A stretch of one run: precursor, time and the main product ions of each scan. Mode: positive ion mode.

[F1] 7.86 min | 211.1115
211.112 1000, 205.969 20, 183.120 116, 170.055 24, 155.134 19, 154.049 75, 151.017 21, 138.104 62, 127.028 29, 126.059 24, 98.043 117, 86.082 101

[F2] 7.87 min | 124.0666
124.067 1000, 109.041 43, 107.040 53, 83.046 39, 79.039 53

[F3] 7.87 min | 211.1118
211.111 1000, 209.096 25, 183.123 87, 169.046 31, 154.051 115, 138.108 38, 137.050 28, 126.071 27, 125.052 28, 115.071 29, 114.059 22, 98.044 73, 86.084 128, 86.062 29

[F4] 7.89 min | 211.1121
211.111 1000, 185.137 27, 183.123 56, 168.109 45, 166.090 18, 155.125 32, 154.074 19, 154.047 114, 145.017 18, 138.106 46, 127.047 25, 98.045 146, 87.082 14, 86.082 108

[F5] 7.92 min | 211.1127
211.112 1000, 183.121 147, 156.129 18, 154.049 34, 153.012 21, 140.121 26, 138.100 25, 125.070 27, 121.080 22, 117.849 21, 98.040 18, 96.066 17, 86.084 170, 84.024 25

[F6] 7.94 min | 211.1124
211.112 1000, 185.145 53, 183.124 37, 166.094 18, 155.130 27, 153.043 17, 146.050 33, 139.113 21, 138.111 66, 123.059 27, 114.074 27, 110.043 20, 98.044 138, 86.084 62

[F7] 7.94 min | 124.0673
124.068 1000, 121.939 20, 108.056 34, 83.047 112

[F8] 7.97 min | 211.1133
211.113 1000, 183.126 48, 170.158 25, 167.125 26, 164.047 28, 155.058 28, 154.053 28, 153.039 27, 149.082 20, 138.109 68, 137.042 20, 135.097 26, 98.044 126, 86.083 179

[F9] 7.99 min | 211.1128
211.113 1000, 195.062 15, 193.104 18, 183.125 53, 182.092 16, 156.123 25, 155.130 30, 154.051 45, 137.067 18, 129.080 19, 125.088 18, 98.045 45, 87.083 18, 86.084 123

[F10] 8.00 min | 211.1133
211.113 1000, 183.121 62, 171.030 22, 159.078 21, 154.048 55, 153.043 23, 138.109 34, 138.088 22, 136.111 26, 114.077 29, 98.083 23, 98.047 72, 86.101 30, 86.083 129

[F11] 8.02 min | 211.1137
211.112 1000, 183.126 109, 168.079 23, 167.130 19, 140.122 24, 139.099 23, 135.068 33, 125.052 23, 121.083 18, 114.074 25, 110.043 20, 98.045 43, 96.068 23, 86.082 184

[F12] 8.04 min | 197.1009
197.100 1000, 194.107 17, 169.109 80, 163.038 28, 154.049 170, 153.117 17, 139.969 13, 138.035 31, 124.096 18, 115.071 26, 98.041 38, 86.084 17, 85.055 26, 82.054 22

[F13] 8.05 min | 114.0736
114.074 1000, 107.995 138, 98.993 141, 92.938 69, 79.041 69

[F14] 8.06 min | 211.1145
211.114 1000, 183.123 76, 169.053 14, 167.137 19, 166.098 24, 156.134 15, 154.048 24, 138.111 15, 126.044 26, 114.074 24, 112.009 22, 98.046 61, 97.086 14, 86.082 191

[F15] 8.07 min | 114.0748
114.076 1000, 111.000 87, 109.999 97, 99.991 101, 79.043 90

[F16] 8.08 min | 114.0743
114.075 1000, 107.996 207, 99.991 141, 98.991 90, 93.941 84, 92.934 38, 74.928 77

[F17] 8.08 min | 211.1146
211.114 1000, 184.130 24, 167.104 24, 167.074 38, 155.129 32, 153.044 27, 138.105 37, 127.072 22, 125.050 26, 115.085 43, 114.073 35, 98.043 49, 86.083 104, 83.075 25

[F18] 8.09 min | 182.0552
182.054 1000, 165.082 107, 165.068 69, 164.049 130, 153.104 66, 147.051 76, 140.049 56, 139.064 76, 136.058 51, 134.038 71, 126.984 74, 114.073 51, 110.055 48, 99.042 61

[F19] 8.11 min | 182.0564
182.056 1000, 180.042 47, 164.082 58, 164.047 52, 156.039 61, 155.090 41, 154.122 43, 153.120 126, 138.040 41, 137.096 38, 117.041 52, 97.013 54, 83.075 41, 81.057 56

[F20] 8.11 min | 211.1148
211.116 1000, 184.117 30, 183.124 50, 154.053 73, 138.111 28, 129.081 24, 125.089 32, 125.055 33, 115.080 31, 114.069 36, 100.059 36, 98.044 131, 86.084 197, 86.069 33

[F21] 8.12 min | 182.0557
182.057 1000, 165.079 36, 164.048 229, 159.924 45, 156.041 49, 155.095 41, 153.114 88, 153.082 90, 152.069 60, 127.110 69, 117.041 45, 113.055 90, 86.083 39, 83.033 39

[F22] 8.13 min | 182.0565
182.056 1000, 165.078 128, 165.046 74, 164.045 227, 156.047 95, 155.096 145, 153.962 99, 153.116 132, 140.041 66, 139.076 169, 135.092 62, 121.057 74, 110.054 335, 86.083 70

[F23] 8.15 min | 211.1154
211.116 1000, 185.143 17, 183.124 30, 168.058 19, 165.108 29, 154.049 48, 153.045 16, 138.102 20, 128.076 23, 127.068 19, 124.065 21, 114.079 23, 98.044 24, 86.083 158

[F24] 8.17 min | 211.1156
211.115 1000, 194.105 27, 183.128 38, 165.123 27, 155.057 24, 153.047 21, 152.011 22, 138.108 79, 114.079 34, 113.053 35, 111.027 24, 98.047 55, 87.078 18, 86.085 218

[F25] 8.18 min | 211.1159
211.116 1000, 207.990 29, 183.124 70, 167.129 21, 154.055 29, 138.105 68, 123.072 17, 114.075 18, 109.058 21, 108.059 27, 98.046 61, 87.089 30, 86.083 179, 84.066 15

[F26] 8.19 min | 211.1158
211.116 1000, 193.877 24, 183.131 83, 183.093 20, 161.988 27, 155.131 36, 154.054 87, 153.141 32, 126.057 37, 123.033 22, 122.070 36, 114.077 29, 110.046 26, 86.086 212

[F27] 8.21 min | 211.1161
211.117 1000, 193.053 51, 185.069 31, 183.124 36, 181.106 27, 166.102 34, 154.052 165, 140.124 46, 138.107 51, 114.075 35, 98.045 112, 86.086 174, 86.064 40, 84.071 31

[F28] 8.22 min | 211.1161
211.115 1000, 194.093 19, 185.039 27, 183.133 39, 154.101 15, 154.056 41, 153.048 13, 150.042 16, 127.097 14, 125.055 19, 114.075 74, 109.063 14, 98.045 60, 86.084 120

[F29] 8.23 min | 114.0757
114.075 1000, 110.943 66, 108.998 105, 99.993 137, 98.993 68, 96.062 54, 92.937 46, 74.927 68

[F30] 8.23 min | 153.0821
153.081 1000, 135.072 354, 123.073 186, 112.025 112, 110.149 51, 110.053 140, 109.879 93, 109.038 74, 107.048 79

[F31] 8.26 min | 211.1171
211.117 1000, 192.080 21, 184.131 38, 183.125 153, 166.083 30, 155.139 20, 155.055 33, 154.054 91, 139.105 28, 138.110 57, 137.055 21, 114.075 47, 98.048 65, 86.084 219

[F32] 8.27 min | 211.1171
211.117 1000, 193.103 26, 185.144 24, 183.133 60, 182.083 27, 168.111 31, 168.058 26, 154.054 147, 138.105 69, 124.098 28, 114.077 136, 99.049 23, 98.047 162, 86.083 151

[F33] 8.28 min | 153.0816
153.084 1000, 137.069 48, 135.074 176, 123.078 116, 122.065 113, 109.026 54, 102.943 93

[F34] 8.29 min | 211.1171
211.117 1000, 195.056 25, 155.035 36, 154.052 54, 153.027 24, 150.987 25, 139.118 23, 138.111 33, 125.056 31, 114.075 42, 98.047 106, 97.051 30, 95.035 27, 86.084 209

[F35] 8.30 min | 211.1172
211.119 1000, 209.112 24, 192.071 25, 183.131 52, 181.070 27, 167.030 26, 154.056 118, 150.108 25, 138.110 63, 137.048 35, 114.073 41, 98.047 62, 93.057 30, 86.084 386

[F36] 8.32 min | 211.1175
211.119 1000, 183.127 114, 166.104 22, 155.137 33, 154.051 64, 153.047 29, 125.053 23, 114.074 26, 114.061 26, 110.063 24, 98.048 34, 96.060 35, 87.087 25, 86.084 172

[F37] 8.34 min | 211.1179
211.119 1000, 183.128 26, 168.121 38, 166.097 35, 155.135 49, 154.057 25, 153.045 51, 138.112 92, 121.048 37, 114.082 68, 98.046 119, 96.066 25, 93.059 25, 86.085 246

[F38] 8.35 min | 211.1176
211.119 1000, 183.124 36, 167.104 23, 166.098 21, 140.073 24, 139.101 23, 138.106 74, 138.080 39, 126.112 27, 124.091 26, 114.076 114, 109.086 25, 98.049 95, 86.084 175

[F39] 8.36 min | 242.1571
242.156 1000, 226.137 231, 226.107 39, 225.135 486, 197.104 41, 181.073 51, 177.065 51, 141.084 69, 141.049 36, 120.064 41, 113.091 104, 112.064 44, 86.085 161, 84.068 140

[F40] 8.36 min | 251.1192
251.120 1000, 234.099 84, 223.128 335, 211.116 68, 195.091 71, 179.120 167, 178.114 115, 171.081 65, 138.049 136, 136.065 92, 127.032 73, 112.050 63, 110.056 395, 106.019 84

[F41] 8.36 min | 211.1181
211.118 1000, 194.085 25, 183.127 116, 172.066 27, 166.099 37, 155.136 59, 155.078 25, 127.072 44, 110.055 29, 99.040 29, 98.046 128, 87.089 22, 86.084 131, 84.067 22

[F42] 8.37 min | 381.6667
373.156 125, 323.126 66, 292.095 100, 240.104 138, 239.119 166, 219.080 68, 215.110 222, 181.074 231, 165.083 85, 147.025 164, 137.067 68, 136.059 1000, 129.085 323, 91.043 70

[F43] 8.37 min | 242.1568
242.156 1000, 226.144 105, 225.134 439, 195.088 63, 181.075 65, 169.077 60, 153.127 80, 152.126 109, 141.088 162, 113.094 109, 112.074 60, 110.057 73, 86.086 155, 84.071 135

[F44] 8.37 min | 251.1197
251.120 1000, 234.100 84, 223.130 166, 208.037 46, 202.986 47, 179.114 44, 178.114 238, 166.043 113, 120.031 56, 110.056 360, 86.074 44, 83.048 49, 82.043 64, 81.033 42

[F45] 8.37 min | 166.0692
166.072 506, 149.064 112, 148.075 95, 139.106 83, 137.069 145, 131.004 91, 124.069 145, 122.051 87, 121.067 112, 120.065 1000, 96.047 83

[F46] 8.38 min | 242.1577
242.158 1000, 225.132 837, 197.140 48, 197.111 32, 170.069 34, 156.051 30, 142.089 38, 141.085 160, 113.093 82, 112.061 46, 100.050 27, 86.087 117, 85.033 40, 84.070 119

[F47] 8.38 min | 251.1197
251.121 1000, 223.128 72, 178.111 91, 167.099 34, 167.023 33, 166.209 32, 166.041 127, 145.071 36, 126.076 34, 110.058 274, 86.084 43, 84.070 74, 83.048 38, 82.043 61

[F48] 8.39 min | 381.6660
358.672 67, 343.178 66, 272.117 69, 257.129 85, 240.100 111, 239.128 64, 215.110 290, 181.072 146, 137.063 85, 136.059 1000, 130.091 127, 129.087 124, 119.034 133, 91.037 75

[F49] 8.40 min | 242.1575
242.157 1000, 226.137 75, 225.133 692, 183.115 30, 180.116 45, 178.941 24, 154.048 29, 152.134 41, 142.084 26, 141.083 114, 138.054 26, 113.069 32, 113.013 26, 85.028 54

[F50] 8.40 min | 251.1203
251.121 1000, 223.126 240, 212.986 66, 195.092 79, 194.110 89, 191.113 61, 180.113 108, 178.113 105, 177.049 79, 122.055 66, 113.015 87, 110.057 384, 86.050 61, 82.039 74

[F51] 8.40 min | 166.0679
147.073 114, 139.108 106, 137.943 102, 133.958 82, 133.057 82, 131.037 78, 124.072 416, 123.074 118, 121.065 220, 120.066 1000, 111.063 114, 109.062 106, 95.046 231, 79.042 129

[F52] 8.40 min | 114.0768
114.077 1000, 92.936 49, 89.987 96, 74.912 90

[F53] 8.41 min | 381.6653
340.321 120, 339.146 115, 335.274 112, 334.049 78, 292.103 134, 275.068 126, 248.106 123, 239.117 184, 215.112 227, 190.097 83, 186.050 75, 168.902 78, 136.058 1000, 84.031 150

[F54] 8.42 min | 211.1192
211.119 1000, 195.087 19, 194.097 18, 183.131 120, 169.073 20, 155.129 20, 154.054 95, 153.049 21, 138.104 50, 135.120 26, 114.036 18, 87.100 27, 87.086 32, 86.087 196

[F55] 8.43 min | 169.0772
169.078 1000, 151.069 137, 141.085 86, 125.049 114, 107.050 90, 95.048 106, 86.059 90

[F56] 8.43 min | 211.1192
211.119 1000, 185.142 38, 183.129 94, 169.117 22, 166.101 30, 164.050 25, 154.053 40, 153.050 34, 137.079 24, 130.044 19, 114.075 44, 98.047 69, 86.085 190, 81.062 19

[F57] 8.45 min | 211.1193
211.120 1000, 183.130 64, 181.080 27, 155.138 33, 144.101 24, 142.089 21, 127.073 32, 123.068 31, 115.038 22, 110.058 24, 109.074 20, 98.048 93, 87.082 41, 86.085 139

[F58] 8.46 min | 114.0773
114.078 1000, 108.997 118, 107.999 98, 101.997 162, 99.994 132, 96.067 64, 92.938 108

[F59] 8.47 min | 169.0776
169.078 1000, 142.088 67, 141.087 232, 140.931 70, 140.109 60, 138.023 73, 137.080 89, 123.957 102, 113.101 102, 111.067 70, 98.049 86, 82.935 48

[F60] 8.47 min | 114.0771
114.077 1000, 109.004 134, 107.993 102, 89.987 113

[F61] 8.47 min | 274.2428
274.242 1000, 268.855 94, 256.237 115, 233.108 143, 227.098 90, 169.074 94, 155.101 90, 133.038 90, 125.121 90, 107.033 115, 97.054 123

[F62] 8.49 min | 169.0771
169.077 1000, 141.080 62, 124.096 110, 114.080 96, 113.097 51, 109.060 59, 98.047 98, 87.087 107, 87.045 96, 86.083 84, 86.047 62

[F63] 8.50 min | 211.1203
211.122 1000, 183.130 180, 154.055 64, 152.107 24, 140.093 25, 139.108 24, 138.110 42, 126.055 24, 114.074 23, 111.062 25, 98.049 133, 87.088 25, 86.085 242, 84.069 44

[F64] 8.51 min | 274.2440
274.246 1000, 256.182 43, 255.222 52, 251.125 35, 235.095 127, 173.117 92, 167.044 69, 142.040 101, 130.037 61, 115.025 63, 106.071 55, 88.066 58, 86.086 58

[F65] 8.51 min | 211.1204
211.120 1000, 194.086 21, 192.074 18, 183.130 74, 170.167 29, 155.137 44, 154.056 54, 151.122 19, 138.111 49, 124.063 19, 100.064 21, 99.051 25, 98.047 133, 86.086 190

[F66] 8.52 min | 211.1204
211.122 1000, 183.166 30, 183.128 84, 169.050 21, 168.056 27, 154.058 81, 136.059 20, 130.070 21, 127.072 22, 114.080 29, 98.046 117, 87.088 42, 86.086 143, 84.066 26

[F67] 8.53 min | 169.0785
169.077 1000, 154.041 46, 152.054 68, 152.011 71, 141.088 60, 140.073 71, 125.095 62, 99.048 73, 98.050 139, 95.076 57, 79.042 76

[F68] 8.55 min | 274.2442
256.218 490, 244.117 490, 230.224 451, 228.145 451, 220.094 432, 190.123 608, 173.112 490, 159.108 490, 153.110 470, 130.052 412, 120.066 510, 106.076 470, 88.068 549, 84.068 1000

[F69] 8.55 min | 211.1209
211.121 1000, 183.131 103, 155.138 47, 154.061 47, 152.037 31, 151.129 44, 138.117 61, 133.059 24, 122.094 28, 114.078 98, 110.046 22, 98.046 126, 86.087 221, 84.036 26

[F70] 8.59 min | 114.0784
114.078 1000, 108.000 76, 97.068 52, 79.046 101

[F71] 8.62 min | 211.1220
211.123 1000, 183.131 176, 176.050 33, 171.090 27, 155.142 35, 155.122 30, 154.059 57, 138.114 56, 136.025 32, 114.077 53, 109.065 29, 98.049 191, 87.091 31, 86.086 315

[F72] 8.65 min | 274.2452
274.244 1000, 269.891 57, 257.251 36, 231.096 49, 230.222 63, 214.041 53, 208.879 45, 204.105 26, 189.088 45, 185.881 40, 173.048 47, 164.136 57, 130.037 51, 106.075 109

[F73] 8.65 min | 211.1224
211.122 1000, 202.018 20, 183.122 32, 170.178 12, 155.146 44, 154.054 18, 138.111 142, 133.062 27, 127.073 26, 114.076 30, 98.049 161, 86.086 183

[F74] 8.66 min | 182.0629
182.063 1000, 164.056 246, 159.958 36, 156.049 48, 153.122 296, 146.952 50, 140.056 36, 138.048 40, 127.111 44, 127.099 36, 123.089 36, 117.039 39, 112.081 40, 99.043 40

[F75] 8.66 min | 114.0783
114.078 1000, 108.997 82, 107.997 82, 98.995 162, 96.063 49, 80.979 34, 79.043 62, 74.934 64

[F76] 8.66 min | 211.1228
211.122 1000, 183.132 121, 170.173 28, 168.057 26, 167.056 26, 154.059 78, 140.127 32, 138.112 70, 138.092 29, 126.040 32, 125.056 48, 115.037 27, 98.048 69, 86.087 184

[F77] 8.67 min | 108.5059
108.505 1000, 106.005 775

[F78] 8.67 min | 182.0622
182.062 1000, 164.068 64, 164.054 74, 156.049 112, 155.099 143, 154.110 82, 153.118 112, 153.082 74, 139.054 71, 138.116 64, 137.090 56, 119.055 87, 110.072 69, 85.066 56

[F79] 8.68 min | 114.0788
114.079 1000, 112.006 100, 108.997 109, 98.995 112, 96.062 89

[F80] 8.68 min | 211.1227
211.123 1000, 185.137 22, 184.136 21, 183.131 85, 154.057 71, 152.054 24, 150.054 28, 138.111 32, 137.077 23, 127.073 19, 98.053 38, 97.074 22, 86.087 144, 84.074 32

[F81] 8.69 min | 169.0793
169.079 1000, 150.058 126, 141.087 90, 126.054 117, 108.040 54, 98.052 122, 83.042 72

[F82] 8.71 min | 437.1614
276.073 48, 269.112 63, 267.057 57, 256.088 74, 232.075 48, 208.092 63, 207.093 48, 204.083 109, 203.080 1000, 198.115 50, 147.984 59, 136.062 155, 123.077 48, 96.911 59

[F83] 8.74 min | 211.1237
211.122 1000, 185.139 25, 183.137 59, 177.062 66, 169.066 24, 154.056 29, 153.048 33, 147.075 35, 138.116 68, 125.033 26, 122.071 33, 114.082 42, 98.049 39, 86.087 173

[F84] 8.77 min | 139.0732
139.071 1000, 121.065 223, 109.067 185, 96.055 118, 81.060 92, 79.012 118

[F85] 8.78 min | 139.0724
139.074 1000, 122.081 88, 122.063 43, 122.048 57, 121.066 245, 109.068 54, 108.058 68, 80.939 140, 79.011 74

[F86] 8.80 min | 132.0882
132.088 143, 120.016 97, 116.041 65, 111.012 109, 105.998 37, 105.025 100, 104.044 50, 97.997 78, 88.048 146, 87.095 72, 86.088 1000

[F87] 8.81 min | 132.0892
132.087 657, 121.952 216, 120.012 194, 118.011 276, 111.150 276, 110.008 216, 103.044 134, 87.995 209, 86.087 1000

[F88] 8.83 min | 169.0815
169.080 1000, 151.073 47, 150.070 45, 141.090 58, 117.049 29, 115.044 54, 98.053 107, 86.087 47

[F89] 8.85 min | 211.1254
211.125 1000, 191.093 34, 183.133 23, 168.147 25, 165.142 29, 155.136 58, 154.061 46, 153.049 39, 142.103 28, 138.117 47, 114.095 27, 98.052 41, 86.088 115, 83.067 23

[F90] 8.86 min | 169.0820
169.083 1000, 152.058 61, 150.077 75, 133.074 75, 126.066 89, 124.054 55, 113.092 167, 110.018 85, 98.050 126

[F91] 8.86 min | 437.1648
435.050 46, 344.155 70, 270.059 48, 267.045 46, 251.129 46, 244.092 46, 235.089 88, 224.085 59, 207.095 189, 203.085 1000, 170.083 62, 153.980 46, 152.064 46, 136.062 402

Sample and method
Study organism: Escherichia coli
Instrument: maXis 4G
Run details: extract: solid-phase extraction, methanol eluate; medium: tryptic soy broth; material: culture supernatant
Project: AMG Bloom Attack
